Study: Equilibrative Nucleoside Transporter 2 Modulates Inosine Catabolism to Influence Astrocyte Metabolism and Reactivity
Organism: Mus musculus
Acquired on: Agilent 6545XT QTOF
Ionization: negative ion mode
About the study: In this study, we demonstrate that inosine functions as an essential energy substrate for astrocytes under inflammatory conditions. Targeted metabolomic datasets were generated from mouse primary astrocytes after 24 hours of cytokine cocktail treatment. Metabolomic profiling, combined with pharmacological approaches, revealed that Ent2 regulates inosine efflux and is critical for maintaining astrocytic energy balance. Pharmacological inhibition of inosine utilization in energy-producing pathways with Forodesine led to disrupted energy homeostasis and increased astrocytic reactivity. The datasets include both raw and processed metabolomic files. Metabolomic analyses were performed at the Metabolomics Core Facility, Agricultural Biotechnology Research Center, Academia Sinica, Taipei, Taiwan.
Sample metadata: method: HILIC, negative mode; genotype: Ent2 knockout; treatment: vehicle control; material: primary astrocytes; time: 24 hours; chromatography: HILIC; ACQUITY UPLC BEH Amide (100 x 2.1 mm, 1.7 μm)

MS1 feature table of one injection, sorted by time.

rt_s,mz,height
8,85.0,3.9e2
8,69.0,3.2e2
11,234.0,3.4e2
14,117.0,3.0e2
18,73.0,3.9e2
22,231.0,3.2e2
23,131.0,3.2e2
23,69.0,3.2e2
25,99.0,3.9e2
27,117.0,2.9e2
30,234.0,3.5e2
32,66.0,3.2e2
35,99.0,4.0e2
35,117.0,3.1e2
41,87.0,2.9e2
43,117.0,2.9e2
44,283.3,2.8e2
83,77.0,3.8e2
86,217.0,2.7e2
89,115.0,3.5e2
91,205.0,3.6e2
96,355.0,3.5e2
98,269.0,3.2e2
99,73.0,3.1e2
102,217.0,3.5e2
105,201.0,2.9e2
108,165.0,3.8e2
108,112.1,3.5e2
108,71.0,2.7e2
110,129.0,3.2e2
126,97.0,3.7e2
128,223.0,3.7e2
128,103.0,3.1e2
130,175.1,3.8e2
132,267.1,3.7e2
132,162.8,3.1e2
135,203.1,3.3e2
139,88.0,3.9e2
145,154.9,2.7e2
149,69.0,2.3e2
154,74.0,3.8e2
155,84.0,4.0e2
156,73.0,3.5e2
157,141.0,3.4e2
159,154.9,3.0e2
164,287.0,3.7e2
171,257.9,2.9e2
176,173.0,3.7e2
177,287.0,3.5e2
182,251.0,3.3e2
183,107.0,3.5e2
190,62.0,2.7e2
191,197.0,2.5e2
195,646.8,3.4e2
196,592.8,2.7e2
196,842.7,3.5e2
196,805.7,3.1e2
197,940.7,3.2e2
197,853.7,2.5e2
197,854.7,3.1e2
198,952.7,3.8e2
198,1001.7,3.6e2
198,1081.7,3.5e2
199,1030.7,3.1e2
200,1180.7,3.5e2
200,1010.8,3.2e2
201,1179.7,2.7e2
202,1277.7,2.6e2
204,749.8,2.8e2
205,847.8,2.5e2
207,1140.8,3.7e2
207,1207.7,3.7e2
208,989.8,2.7e2
208,1179.7,2.5e2
209,1333.7,3.8e2
211,1108.7,3.6e2
211,1335.7,2.7e2
211,1304.7,2.7e2
211,1286.7,2.6e2
211,1286.2,2.6e2
212,1255.7,3.7e2
212,1206.7,3.1e2
212,1011.8,2.8e2
212,1109.7,2.8e2
213,1332.7,3.7e2
213,1157.7,3.4e2
213,1305.7,2.9e2
214,1158.7,2.6e2
215,1187.2,2.6e2
215,1256.7,3.4e2
215,1432.7,2.6e2
216,749.8,3.3e2
221,228.0,3.8e2
221,1220.8,3.2e2
222,295.0,3.9e2
222,588.9,3.8e2
224,1034.0,3.2e2
224,1026.0,3.9e2
224,1099.0,3.6e2
224,1181.0,3.6e2
224,1002.0,3.1e2
225,1165.0,3.8e2
225,838.0,3.6e2
225,1231.0,3.1e2
225,936.0,2.6e2
226,591.0,3.8e2
227,607.0,3.4e2
228,458.9,3.8e2
229,662.9,2.8e2
229,580.9,2.8e2
231,217.0,3.7e2
231,158.0,2.9e2
231,204.9,2.8e2
233,318.9,3.0e2
234,195.1,3.7e2
234,88.0,3.6e2
238,227.1,3.6e2
240,109.0,2.9e2
241,102.1,3.2e2
244,131.0,3.7e2
247,197.0,3.7e2
250,173.0,2.7e2
253,236.9,3.5e2
255,195.1,3.8e2
257,154.9,3.2e2
260,97.0,3.2e2
262,154.1,3.2e2
263,217.0,2.9e2
272,315.1,3.7e2
281,110.1,3.4e2
288,99.0,2.5e2
290,62.0,3.0e2
293,61.0,3.9e2
294,115.0,3.6e2
295,62.0,3.3e2
300,255.2,3.9e2
303,116.9,3.0e2
304,66.0,3.1e2
311,61.0,2.9e2
313,157.0,3.9e2
314,62.0,3.8e2
317,81.0,3.3e2
318,259.0,3.1e2
320,136.9,3.7e2
327,338.9,3.7e2
328,526.8,3.3e2
329,80.0,3.8e2
332,205.0,3.7e2
339,362.0,3.7e2
341,155.0,3.1e2
341,373.0,2.5e2
342,57.0,2.9e2
344,96.0,2.8e2
345,67.0,3.3e2
348,234.9,3.3e2
350,141.0,3.3e2
350,165.0,2.8e2
351,78.0,3.0e2
352,373.0,3.0e2
354,201.0,3.7e2
354,625.9,2.8e2
355,134.0,3.6e2
355,517.0,3.2e2
356,402.0,3.5e2
359,112.0,3.9e2
360,66.0,3.2e2
361,141.0,3.6e2
362,131.1,4.0e2
368,136.9,3.8e2
369,234.0,3.8e2
369,66.0,3.6e2
373,671.1,2.4e2
382,192.0,3.3e2
384,535.6,3.1e2
385,66.0,3.9e2
389,99.9,3.1e2
399,216.1,2.9e2
403,159.1,3.8e2
405,129.0,3.5e2
406,155.9,3.8e2
412,156.9,2.5e2
413,99.9,2.7e2
418,99.9,2.9e2
422,435.1,3.3e2
429,179.0,2.5e2
430,272.9,3.2e2
433,258.9,2.6e2
435,195.9,2.7e2
436,295.0,2.9e2
436,272.9,3.2e2
441,179.0,3.3e2
443,195.9,3.4e2
449,80.9,3.6e2
450,272.9,3.1e2
451,199.0,3.1e2
452,295.0,3.1e2
455,258.9,3.2e2
458,1240.1,3.9e2
458,991.7,3.9e2
458,991.3,2.5e2
461,199.0,3.3e2
465,257.0,2.5e2
466,179.0,3.9e2
467,265.1,2.5e2
474,80.9,3.3e2
478,255.2,3.7e2
479,179.0,3.9e2
479,295.0,3.8e2
483,120.0,2.8e2
487,257.0,3.2e2
488,477.7,2.8e2
490,195.9,2.6e2
498,257.0,3.3e2
504,483.7,3.9e2
505,344.0,2.7e2
507,436.1,3.8e2
507,179.0,3.3e2
507,80.9,2.7e2
510,252.0,3.6e2
511,477.7,3.4e2
511,120.0,3.2e2
512,483.7,3.6e2
512,483.4,2.9e2
522,483.7,2.6e2
523,167.0,2.7e2
523,477.7,3.5e2
529,120.0,3.0e2
531,80.9,3.2e2
532,483.7,3.4e2
533,478.1,2.8e2
535,295.0,3.6e2
538,120.0,3.8e2
538,483.4,3.3e2
540,83.0,3.4e2
545,303.5,2.7e2
548,483.4,3.7e2
550,195.9,3.1e2
550,120.0,3.7e2
552,255.2,3.8e2
552,120.0,3.5e2
556,208.0,2.7e2
558,195.9,2.6e2
561,120.0,3.9e2
562,83.0,2.9e2
567,167.0,2.5e2
568,120.0,3.2e2
569,260.1,2.7e2
570,255.2,3.3e2
570,80.9,2.9e2
571,301.0,2.5e2
572,303.5,3.3e2
574,484.1,3.5e2
575,120.0,3.4e2
578,83.0,3.0e2
581,396.9,3.6e2
582,463.1,3.1e2
583,484.1,3.3e2
584,83.0,3.2e2
584,489.4,2.7e2
586,301.0,3.3e2
587,478.1,3.9e2
587,469.1,3.0e2
587,347.1,2.5e2
588,260.1,3.9e2
588,463.1,3.0e2
592,347.1,3.0e2
594,463.1,3.6e2
594,489.4,3.3e2
596,484.1,3.8e2
598,167.0,3.4e2
599,179.0,3.0e2
600,255.2,3.6e2
605,396.9,2.9e2
605,179.0,3.5e2
605,469.1,2.8e2
607,484.1,3.6e2
609,97.0,3.4e2
609,233.0,2.8e2
613,469.1,3.0e2
615,179.0,3.5e2
615,255.2,3.3e2
618,484.1,3.9e2
619,516.6,2.6e2
620,301.0,3.0e2
620,396.9,2.8e2
625,434.1,3.0e2
626,484.1,3.9e2
626,489.7,2.9e2
628,301.0,2.7e2
632,347.1,2.9e2
633,396.9,3.6e2
633,489.4,3.5e2
634,295.0,2.6e2
635,97.0,2.8e2
636,80.9,3.4e2
637,281.1,3.1e2
639,233.0,3.0e2
642,469.1,3.4e2
642,255.2,3.6e2
643,468.7,3.4e2
646,301.0,2.6e2
647,416.1,2.6e2
648,468.7,2.6e2
650,295.0,3.7e2
650,80.9,2.8e2
651,416.1,2.7e2
652,255.2,3.8e2
653,260.1,3.3e2
653,396.9,2.9e2
653,463.4,3.0e2
656,167.0,3.1e2
656,301.0,2.9e2
657,416.1,2.9e2
658,467.1,3.0e2
659,179.0,3.9e2
661,489.7,2.8e2
663,463.4,3.3e2
663,233.0,3.2e2
670,80.9,3.1e2
671,463.4,2.7e2
671,281.5,2.9e2
671,337.9,2.3e2
673,80.9,3.7e2
676,391.1,2.8e2
676,508.1,2.7e2
676,469.4,2.6e2
677,373.1,3.1e2
678,179.0,3.0e2
679,490.1,3.1e2
679,80.9,2.8e2
680,163.1,3.2e2
680,717.1,2.7e2
682,237.6,3.8e2
682,256.1,2.6e2
682,97.0,3.6e2
684,360.9,3.4e2
685,451.7,2.7e2
685,634.1,2.6e2
686,237.6,3.2e2
688,391.1,3.3e2
688,467.4,2.8e2
689,466.9,3.6e2
689,247.1,3.2e2
690,233.0,3.6e2
690,525.1,3.2e2
691,456.1,3.8e2
691,525.6,3.3e2
691,179.0,2.5e2
692,163.1,3.9e2
692,80.9,3.3e2
692,251.0,3.9e2
693,434.1,3.9e2
693,281.1,3.7e2
693,425.6,3.4e2
693,391.1,3.1e2
694,156.9,3.2e2
694,281.5,3.1e2
694,455.9,2.7e2
695,478.4,4.0e2
696,426.6,4.0e2
696,467.3,3.5e2
697,717.1,3.4e2
698,483.1,3.8e2
699,372.1,3.5e2
699,525.6,3.0e2
700,329.1,2.3e2
700,373.1,3.5e2
701,623.1,3.2e2
702,116.9,2.8e2
705,525.6,3.1e2
707,717.1,3.0e2
707,329.1,2.7e2
707,467.1,3.8e2
708,462.6,3.8e2
708,462.8,3.3e2
708,434.1,2.8e2
710,525.6,3.8e2
713,79.0,3.0e2
714,281.5,3.3e2
714,489.1,2.9e2
715,434.1,3.1e2
718,451.6,2.4e2
718,462.5,2.8e2
719,79.0,2.9e2
721,73.0,2.8e2
722,467.1,2.4e2
723,372.1,2.9e2
723,483.1,2.5e2
724,174.0,2.6e2
725,484.4,3.4e2
727,489.7,3.5e2
728,489.1,2.8e2
729,517.1,3.9e2
729,80.9,3.1e2
730,165.0,3.0e2
730,78.9,2.7e2
732,617.1,3.1e2
735,478.4,3.5e2
738,73.0,3.2e2
739,80.9,2.4e2
